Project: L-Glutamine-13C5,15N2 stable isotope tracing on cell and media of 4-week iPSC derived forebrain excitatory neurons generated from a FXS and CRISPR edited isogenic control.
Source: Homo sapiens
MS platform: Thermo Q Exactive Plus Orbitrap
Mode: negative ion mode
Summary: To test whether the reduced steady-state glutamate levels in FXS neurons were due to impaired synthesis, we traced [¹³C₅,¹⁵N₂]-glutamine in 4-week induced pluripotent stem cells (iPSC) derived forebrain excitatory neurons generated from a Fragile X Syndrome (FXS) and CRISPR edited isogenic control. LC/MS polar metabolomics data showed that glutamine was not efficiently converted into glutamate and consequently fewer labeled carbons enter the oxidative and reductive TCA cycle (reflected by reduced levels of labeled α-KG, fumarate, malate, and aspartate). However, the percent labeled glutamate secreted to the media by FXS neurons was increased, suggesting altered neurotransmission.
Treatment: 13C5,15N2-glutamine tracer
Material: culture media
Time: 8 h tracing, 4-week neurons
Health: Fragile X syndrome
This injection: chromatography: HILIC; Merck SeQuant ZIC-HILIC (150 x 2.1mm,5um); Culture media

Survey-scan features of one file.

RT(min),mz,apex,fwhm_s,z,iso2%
3.29,279.112,1.1e5,19,-,-
3.29,248.115,1.0e5,7,-,-
3.32,132.019,7.0e5,29,-,-
3.32,199.062,5.7e5,29,-,-
3.32,104.024,5.4e5,11,-,-
3.32,255.100,5.1e5,26,-,-
3.32,176.046,5.0e5,29,-,-
3.32,176.057,4.9e5,29,-,-
3.32,106.044,3.2e5,14,-,-
3.32,197.057,2.8e5,27,-,-
3.32,116.034,2.7e5,27,-,-
3.32,92.013,2.5e5,29,-,-
3.32,179.093,2.3e5,29,-,-
3.32,216.052,2.3e5,16,-,-
3.32,215.057,2.2e5,29,-,-
3.32,206.068,2.2e5,27,-,-
3.32,139.075,2.2e5,17,-,-
3.32,186.041,2.2e5,19,-,-
3.32,294.111,2.2e5,22,-,-
3.32,257.079,2.1e5,13,-,-
3.32,72.992,1.9e5,13,-,-
3.32,217.109,1.8e5,29,-,-
3.32,145.015,1.6e5,17,-,-
3.32,276.100,1.4e5,24,1,-
3.32,209.067,1.2e5,7,-,-
3.32,251.069,1.1e5,4,-,-
3.32,277.096,1.0e5,4,-,-
3.32,224.058,1.1e5,10,-,-
3.34,193.072,5.9e5,33,-,-
3.34,162.030,4.6e5,29,-,-
3.36,122.071,4.3e5,30,-,-
3.36,232.084,3.9e5,26,-,-
3.36,251.105,3.9e5,27,-,-
3.36,99.007,3.0e5,46,-,-
3.36,160.070,2.8e5,29,-,-
3.36,238.085,2.6e5,23,-,-
3.36,168.041,2.3e5,30,-,-
3.36,268.096,2.2e5,20,-,-
3.36,124.039,2.1e5,79,-,-
3.36,256.084,1.7e5,26,-,-
3.36,221.068,1.6e5,26,-,-
3.36,245.079,1.6e5,23,-,-
3.36,203.076,1.5e5,10,-,-
3.36,137.058,1.4e5,9,-,-
3.36,188.065,1.3e5,6,-,-
3.36,228.100,1.3e5,4,-,-
3.36,82.048,1.2e5,9,-,-
3.36,310.143,1.0e5,13,-,-
3.36,270.100,1.0e5,22,-,-
3.36,243.064,9.7e4,4,-,-
3.39,109.051,2.5e5,26,-,-
3.39,85.003,2.5e5,13,-,-
3.39,180.041,2.4e5,27,-,-
3.39,72.008,2.1e5,47,-,-
3.39,84.044,1.7e5,70,-,-
3.39,185.057,1.6e5,7,-,-
3.39,211.081,1.4e5,27,-,-
3.39,202.109,1.3e5,9,-,-
3.39,126.066,1.2e5,6,-,-
3.39,203.068,1.1e5,7,-,-
3.39,145.040,9.9e4,7,-,-
3.41,227.105,4.7e5,26,-,-
3.41,242.105,4.6e5,26,-,-
3.41,252.100,4.4e5,27,-,-
3.41,244.084,3.4e5,26,-,-
3.41,220.084,2.9e5,11,-,-
3.41,117.055,2.7e5,45,-,-
3.41,222.078,2.6e5,26,-,-
3.41,226.084,2.4e5,20,-,-
3.41,192.088,2.3e5,30,-,-
3.41,134.059,2.2e5,7,-,-
3.41,271.095,2.2e5,27,-,-
3.41,244.120,2.1e5,26,-,-
3.41,204.052,1.9e5,10,-,-
3.41,227.093,1.8e5,26,-,-
3.41,265.085,1.8e5,16,-,-
3.41,245.116,1.8e5,26,-,-
3.41,271.131,1.4e5,16,-,-
3.41,279.100,1.3e5,23,-,-
3.41,126.055,1.3e5,36,-,-
3.41,258.111,1.3e5,4,-,-
3.41,197.046,1.2e5,9,-,-
3.41,224.069,1.2e5,7,-,-
3.41,321.122,1.1e5,14,-,-
3.41,287.126,1.0e5,14,-,-
3.41,293.127,1.0e5,23,-,-
3.41,322.142,9.9e4,4,-,-
3.41,266.080,9.8e4,9,-,-
3.41,223.083,9.6e4,4,-,-
3.46,167.979,5.4e5,16,-,-
3.46,162.959,1.3e5,55,-,-
3.48,116.927,1.7e5,65,-,-
3.51,117.020,4.7e5,6,-,-
3.51,146.024,1.5e5,43,-,-
3.51,147.075,1.1e5,7,-,-
3.58,85.028,5.1e5,43,-,-
3.58,203.001,2.1e5,14,-,-
3.60,133.991,3.7e5,20,-,-
3.60,265.050,2.4e5,31,-,-
3.60,191.082,2.1e5,36,-,-
3.63,117.020,4.2e5,6,-,-
3.63,106.048,1.8e5,10,-,-
3.63,106.043,1.6e5,14,-,-
3.63,103.029,1.3e5,14,-,-
3.63,185.154,1.2e5,43,-,-
3.63,173.065,1.2e5,16,-,-
3.63,174.030,1.1e5,12,-,-
3.63,217.092,1.1e5,7,-,-
3.63,120.032,1.0e5,13,-,-
3.63,107.049,1.0e5,17,-,-
3.63,198.042,1.0e5,16,-,-
3.68,155.070,1.7e5,17,-,-
3.70,119.070,1.3e5,20,-,-
3.72,117.020,5.0e5,7,-,-
3.72,152.001,2.4e5,17,-,-
3.72,168.041,1.4e5,9,-,-
3.72,127.075,1.3e5,63,-,-
3.72,180.041,1.2e5,9,-,-
3.72,182.056,1.1e5,10,-,-
3.72,175.025,1.0e5,19,-,-
3.75,94.003,6.1e5,9,-,-
3.75,84.019,1.9e5,10,-,-
3.75,109.003,1.6e5,10,-,-
3.75,85.003,1.4e5,10,-,-
3.75,132.029,1.2e5,7,-,-
3.75,171.030,1.2e5,16,-,-
3.75,85.039,1.2e5,7,-,-
3.75,127.014,1.2e5,14,-,-
3.75,163.025,9.9e4,32,-,-
3.75,141.020,9.8e4,16,-,-
3.75,165.066,9.6e4,32,-,-
3.77,93.027,1.1e5,20,-,-
3.80,127.039,1.2e5,32,-,-
3.80,213.186,1.1e5,27,-,-
3.82,166.050,2.8e5,20,-,-
3.82,126.952,1.3e5,13,-,-
3.82,138.055,1.2e5,17,-,-
3.84,117.020,3.1e5,9,-,-
3.84,136.990,2.9e5,20,-,-
3.84,80.010,1.0e5,27,-,-
3.89,154.946,1.1e5,48,-,-
3.92,215.010,1.1e5,105,-,-
3.96,162.022,4.0e5,29,-,-
3.96,218.092,1.1e5,13,-,-
4.01,117.020,2.6e5,10,-,-
4.01,109.003,1.7e5,22,-,-
4.01,84.019,1.3e5,14,-,-
4.04,112.014,1.0e5,7,-,-
4.06,115.039,4.3e5,59,-,-
4.08,104.016,2.5e5,20,-,-
4.11,151.984,1.2e5,19,-,-
4.13,117.020,5.5e5,6,-,-
4.13,228.089,5.1e5,3,1,-
4.13,143.035,2.7e5,7,-,-
4.13,226.073,2.6e5,4,-,-
4.13,230.104,2.6e5,5,-,-
4.13,255.100,2.5e5,4,1,-
4.13,229.084,2.3e5,5,-,-
4.13,242.105,2.3e5,6,-,-
4.13,243.100,2.2e5,6,-,-
4.13,241.084,2.1e5,6,-,-
4.13,227.105,2.1e5,3,-,-
4.13,224.094,2.1e5,6,-,-
4.13,223.073,1.9e5,4,-,-
4.13,232.084,1.9e5,4,-,-
4.13,106.036,1.5e5,12,-,-
4.13,214.109,1.4e5,6,-,-
4.13,218.113,1.4e5,20,-,-
4.13,119.048,1.3e5,7,-,-
4.13,238.073,1.2e5,4,-,-
4.13,257.079,1.1e5,5,-,-
4.13,112.998,1.1e5,6,-,-
4.13,167.045,1.1e5,16,-,-
4.13,270.111,1.0e5,5,-,-
4.13,170.071,1.0e5,6,-,-
4.13,226.084,1.0e5,8,-,-
4.13,139.014,1.0e5,7,-,-
4.18,132.011,1.8e5,29,-,-
4.18,92.974,9.7e4,20,-,-
4.23,330.087,2.2e5,13,-,-
4.28,262.067,2.1e5,42,-,-
4.30,166.053,8.3e5,20,-,-
4.30,240.085,4.5e5,42,-,-
4.30,100.984,1.3e5,82,-,-
4.32,249.055,2.7e5,33,-,-
4.32,131.070,1.1e5,59,-,-
4.35,110.957,7.0e5,13,-,-
4.35,218.113,1.9e5,17,-,-
4.35,103.998,1.0e5,45,-,-
4.35,243.081,1.0e5,22,-,-
4.37,146.081,4.3e5,42,-,-
4.37,438.218,3.2e5,27,1,-
4.37,459.197,2.3e5,32,-,-
4.37,123.044,9.6e4,19,-,-
4.40,88.039,5.9e5,59,-,-
4.40,392.069,1.9e5,33,-,-
4.42,221.006,1.6e5,18,-,-
4.44,259.120,2.4e5,42,-,-
4.44,445.200,1.4e5,23,-,-
4.47,322.077,3.8e5,40,1,-
4.47,281.099,2.9e5,49,-,-
4.47,218.092,1.9e5,23,-,-
4.47,144.029,1.0e5,19,-,-
4.49,76.003,8.3e5,6,-,-
4.49,76.987,8.2e5,6,-,-
4.49,94.003,5.9e5,6,-,-
4.49,202.073,5.2e5,14,-,-
4.49,343.073,4.8e5,35,-,-
4.49,73.016,4.7e5,6,-,-
4.49,210.078,4.5e5,14,-,-
4.49,190.073,4.5e5,13,-,-
4.49,117.020,4.3e5,6,-,-
4.49,120.019,4.1e5,11,-,-
4.49,160.062,3.8e5,6,-,-
4.49,174.066,3.8e5,13,-,-
4.49,188.057,3.5e5,11,-,-
4.49,104.024,3.4e5,6,-,-
4.49,132.019,3.4e5,11,-,-
4.49,84.950,3.2e5,13,-,-
4.49,115.014,3.0e5,6,-,-
4.49,97.003,2.9e5,6,-,-
4.49,220.107,2.7e5,36,-,-
4.49,147.030,2.6e5,16,-,-
4.49,100.998,2.6e5,6,-,-
4.49,148.062,2.3e5,14,-,-
4.49,155.035,2.3e5,13,-,-
4.49,84.019,2.2e5,6,-,-
4.49,169.051,2.1e5,14,-,-
4.49,243.100,2.1e5,10,-,-
4.49,115.029,2.0e5,11,-,-
4.49,400.055,1.8e5,33,1,-
4.49,182.046,1.8e5,16,-,-
4.49,119.035,1.8e5,4,-,-
4.49,118.003,1.8e5,11,-,-
4.49,146.046,1.7e5,10,-,-
4.49,136.014,1.6e5,6,-,-
4.49,172.070,1.6e5,10,-,-
4.49,170.046,1.6e5,11,-,-
4.49,106.036,1.5e5,10,-,-
4.49,187.073,1.4e5,9,-,-
4.49,72.992,1.4e5,7,-,-
4.49,219.101,1.4e5,37,-,-
4.49,137.054,1.2e5,14,-,-
4.49,168.041,1.2e5,10,-,-
4.49,220.084,1.2e5,4,-,-
4.49,187.081,1.1e5,14,-,-
4.49,182.056,1.1e5,7,-,-
4.49,164.065,1.1e5,9,-,-
4.49,119.043,1.1e5,13,-,-
4.49,123.038,1.0e5,6,-,-
4.49,124.059,1.0e5,19,-,-
4.49,186.041,1.0e5,10,-,-
4.49,190.036,1.0e5,30,-,-
4.49,174.041,1.0e5,13,-,-
4.49,188.082,9.6e4,14,-,-
4.52,229.084,2.2e5,10,-,-
4.52,242.105,2.2e5,6,-,-
4.52,213.078,1.6e5,16,-,-
4.52,192.077,1.2e5,11,-,-
4.52,226.109,1.1e5,6,-,-
4.52,170.072,9.9e4,9,-,-
4.52,241.121,9.8e4,7,-,-
4.52,240.100,9.6e4,10,-,-
4.54,569.139,1.0e5,19,1,-
4.54,321.081,1.0e5,30,-,-
4.59,314.101,5.2e5,16,-,-
4.59,181.050,5.2e5,23,1,-
4.59,307.113,2.9e5,34,1,-
4.59,344.076,1.1e5,33,-,-
4.61,130.050,1.7e5,55,-,-
4.66,547.157,4.4e5,14,1,-
4.68,96.976,1.4e5,68,-,-
4.68,170.046,1.4e5,9,-,-
4.71,117.019,3.2e5,6,-,-
4.71,144.066,1.1e5,45,-,-
4.71,168.077,1.1e5,26,-,-
4.71,160.070,1.0e5,10,-,-
4.73,172.957,3.7e5,96,-,-
4.73,144.029,1.3e5,22,-,-
4.73,180.066,1.3e5,14,-,-
4.73,96.968,1.1e5,23,-,-
4.76,170.996,2.5e5,39,-,-
4.76,268.956,1.3e5,16,-,-
4.78,350.028,4.6e5,26,1,-
4.78,338.037,2.1e5,14,-,-
4.78,194.905,1.3e5,22,-,-
4.78,515.107,1.1e5,13,1,-
4.78,351.133,1.3e5,13,1,-
4.80,170.091,6.7e5,17,-,-
4.80,147.044,3.9e5,16,-,-
4.80,154.946,1.3e5,23,-,-
4.81,502.011,3.2e5,16,-,-
4.83,134.046,3.3e5,76,-,-
4.83,330.050,2.3e5,28,-,-
4.83,679.081,1.7e5,18,-,-
4.83,135.011,1.3e5,34,-,-
4.83,136.990,1.1e5,24,-,-
4.85,76.987,5.8e5,4,-,-
4.85,117.019,4.0e5,7,-,-
4.85,100.998,3.4e5,4,-,-
4.85,141.030,1.6e5,4,-,-
4.85,149.054,1.5e5,13,-,-
4.85,135.038,1.5e5,4,-,-
4.85,234.100,1.3e5,4,-,-
4.85,188.082,1.2e5,6,-,-
4.85,134.054,1.0e5,4,-,-
4.85,163.025,9.9e4,7,-,-
4.88,657.099,4.7e5,19,1,-
4.88,390.020,1.1e5,27,-,-
4.88,270.976,1.0e5,14,-,-
4.90,71.012,1.3e5,109,-,-
4.92,114.018,8.4e5,13,-,-
4.92,134.071,8.3e5,11,-,-
4.92,96.055,8.1e5,13,-,-
4.92,210.078,8.0e5,13,-,-
4.92,214.073,7.8e5,13,-,-
4.92,158.046,7.8e5,13,-,-
4.92,152.046,7.4e5,13,-,-
4.92,190.073,7.3e5,14,-,-
4.92,150.030,7.2e5,13,-,-
4.92,164.046,7.1e5,13,-,-
4.92,201.078,7.0e5,13,-,-
4.92,185.083,6.9e5,14,-,-
4.92,183.067,6.9e5,14,-,-
4.92,135.055,6.8e5,14,-,-
4.92,135.030,6.8e5,13,-,-
4.92,120.019,6.8e5,13,-,-
4.92,225.089,6.8e5,3,-,-
4.92,76.003,6.8e5,9,-,-
4.92,147.030,6.7e5,9,-,-
4.92,123.019,6.4e5,14,-,-
4.92,200.094,6.3e5,13,-,-
4.92,228.089,6.3e5,3,-,-
4.92,138.030,6.3e5,13,-,-
4.92,161.082,6.2e5,13,-,-
4.92,188.057,6.2e5,13,-,-
4.92,212.094,6.0e5,14,-,-
4.92,89.013,5.9e5,14,-,-
4.92,160.062,5.6e5,13,-,-
4.92,174.066,5.6e5,13,-,-
4.92,196.062,5.6e5,13,-,-
4.92,139.050,5.6e5,14,-,-
4.92,156.056,5.5e5,9,-,-
4.92,162.078,5.5e5,9,-,-
4.92,191.057,5.4e5,14,-,-
4.92,135.067,5.4e5,13,-,-
4.92,166.061,5.3e5,14,-,-
4.92,174.078,5.3e5,13,-,-
4.92,159.030,5.3e5,9,-,-
4.92,155.035,5.3e5,13,-,-
4.92,165.077,5.2e5,20,-,-
4.92,119.060,5.1e5,14,-,-
4.92,178.061,5.1e5,13,-,-
4.92,164.082,5.1e5,14,-,-
4.92,169.051,5.0e5,13,-,-
4.92,191.093,5.0e5,13,-,-
4.92,200.057,4.9e5,13,-,-
4.92,142.040,4.8e5,11,-,-
4.92,104.024,4.8e5,9,-,-
4.92,158.071,4.8e5,13,-,-
4.92,211.073,4.8e5,13,-,-
4.92,203.093,4.7e5,14,-,-
4.92,204.089,4.6e5,19,-,-
4.92,140.046,4.6e5,14,-,-
4.92,193.072,4.5e5,13,-,-
4.92,98.035,4.5e5,13,-,-
4.92,73.016,4.4e5,9,-,-
4.92,179.057,4.3e5,10,-,-
4.92,158.035,4.3e5,9,-,-
4.92,135.019,4.3e5,13,-,-
4.92,243.100,4.3e5,3,-,-
4.92,176.082,4.2e5,13,-,-
4.92,230.105,4.2e5,3,-,-
4.92,137.046,4.0e5,11,-,-
4.92,199.062,3.9e5,13,-,-
4.92,143.035,3.9e5,9,-,-
4.92,199.073,3.9e5,13,-,-
4.92,176.046,3.9e5,10,-,-
4.92,205.073,3.8e5,13,-,-
4.92,151.062,3.7e5,13,-,-
4.92,239.105,3.7e5,4,-,-
4.92,177.041,3.6e5,10,-,-
4.92,255.100,3.6e5,3,-,-
4.92,97.003,3.6e5,9,-,-
4.92,229.084,3.5e5,3,-,-
4.92,176.057,3.5e5,6,-,-
4.92,115.029,3.5e5,9,-,-
4.92,182.046,3.5e5,9,-,-
4.92,79.029,3.4e5,10,-,-
4.92,170.046,3.2e5,9,-,-
4.92,188.093,3.1e5,13,-,-
4.92,172.051,3.1e5,9,-,-
4.92,241.084,3.0e5,4,-,-
4.92,94.040,3.0e5,11,-,-
4.92,162.030,2.9e5,14,-,-
4.92,180.077,2.9e5,13,-,-
4.92,203.057,2.9e5,14,-,-
4.92,185.046,2.9e5,14,-,-
4.92,223.073,2.9e5,3,-,-
4.92,149.035,2.9e5,13,-,-
